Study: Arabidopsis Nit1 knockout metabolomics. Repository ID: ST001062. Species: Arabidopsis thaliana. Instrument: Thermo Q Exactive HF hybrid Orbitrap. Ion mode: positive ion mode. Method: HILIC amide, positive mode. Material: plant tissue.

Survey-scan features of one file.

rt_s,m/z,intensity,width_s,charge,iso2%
166,347.061,1.5e6,7,1,-
167,118.123,3.7e6,3,1,-
167,282.155,1.5e6,19,1,-
168,225.088,3.4e6,10,-,-
168,111.092,3.0e6,3,-,-
168,225.087,2.4e6,6,-,-
168,209.070,1.9e6,10,-,-
168,100.076,8.1e6,3,-,-
168,388.132,2.7e6,11,1,-
168,132.138,2.1e6,2,-,-
168,795.232,1.9e6,10,-,-
168,811.206,1.0e6,7,1,-
169,204.113,3.2e6,2,-,-
169,109.076,2.4e6,3,-,-
169,225.063,4.0e6,11,-,-
169,277.155,2.6e6,3,1,-
169,207.054,2.1e6,11,-,-
169,225.093,1.7e6,10,-,-
170,161.111,1.6e6,2,-,-
170,121.076,1.5e6,3,-,-
170,232.120,1.3e6,18,-,-
171,225.066,3.9e6,9,-,-
171,207.056,1.7e6,10,-,-
171,790.277,1.4e6,7,1,-
172,147.044,4.9e6,11,-,-
172,119.049,2.9e6,9,-,-
172,142.098,2.8e6,2,-,-
172,91.054,2.6e6,11,-,-
172,181.086,1.5e6,6,-,-
173,130.050,8.1e6,4,-,-
173,175.039,7.6e6,10,1,-
173,111.092,3.2e6,2,-,-
173,130.123,1.5e6,3,-,-
173,192.042,1.4e6,10,-,-
173,124.087,1.4e6,18,-,-
173,176.071,1.3e6,11,-,-
174,298.186,6.8e6,9,1,-
174,598.250,5.1e6,6,-,-
174,409.111,5.0e6,11,1,-
174,386.121,4.6e6,11,-,-
174,432.187,3.8e6,11,1,-
174,281.160,3.6e6,5,1,-
174,119.107,2.7e6,9,-,-
174,406.244,2.2e6,6,1,-
174,191.143,2.0e6,6,-,-
174,219.113,1.8e6,3,-,-
174,568.239,1.7e6,6,-,-
174,193.050,1.3e6,9,-,-
174,242.103,1.2e6,7,-,-
174,679.202,1.2e6,10,1,-
174,101.037,1.0e6,8,-,-
174,325.107,1.9e6,10,1,-
175,209.154,4.4e6,8,1,-
175,310.150,2.6e6,16,-,-
175,200.092,2.4e6,4,1,-
175,538.229,4.2e6,6,1,10
175,299.053,2.4e6,6,1,-
175,84.044,1.5e6,50,-,-
175,599.253,1.5e6,6,-,-
175,190.108,1.1e6,6,-,-
175,92.037,1.1e6,2,-,-
175,265.107,1.1e6,6,-,-
176,135.117,2.6e6,2,-,-
178,100.076,7.6e6,5,-,-
179,123.081,4.1e6,5,-,-
179,119.086,3.2e6,4,1,-
179,163.112,7.0e6,4,1,-
179,161.133,6.8e6,4,1,-
179,189.128,6.5e6,5,1,-
179,425.158,4.0e6,5,1,6
179,176.038,3.2e6,12,-,-
179,179.143,3.0e6,5,1,-
179,113.060,2.7e6,5,-,-
179,782.569,2.5e6,10,1,-
179,432.259,2.3e6,5,1,-
179,165.128,1.9e6,6,-,-
179,151.075,1.8e6,5,1,-
179,409.184,9.7e5,5,1,-
180,60.081,8.9e6,1,-,-
181,204.113,6.0e6,2,1,-
181,113.035,4.9e6,6,-,-
181,129.102,2.5e6,13,-,-
181,207.134,2.4e6,3,-,-
181,97.076,2.0e6,8,-,-
181,296.171,1.8e6,5,1,-
181,139.915,1.8e6,6,-,-
181,92.037,1.3e6,4,-,-
181,121.101,1.3e6,6,-,-
181,99.081,1.3e6,5,-,-
181,107.086,1.2e6,6,-,-
181,197.117,1.2e6,5,-,-
181,142.050,1.2e6,5,-,-
181,143.082,1.2e6,6,-,-
181,141.041,3.6e6,4,-,-
181,780.554,2.4e6,6,1,-
181,758.570,1.2e6,6,1,23
182,381.114,2.9e6,6,1,-
182,346.077,2.2e6,11,1,-
182,124.087,2.1e6,10,-,-
182,192.069,1.8e6,3,1,-
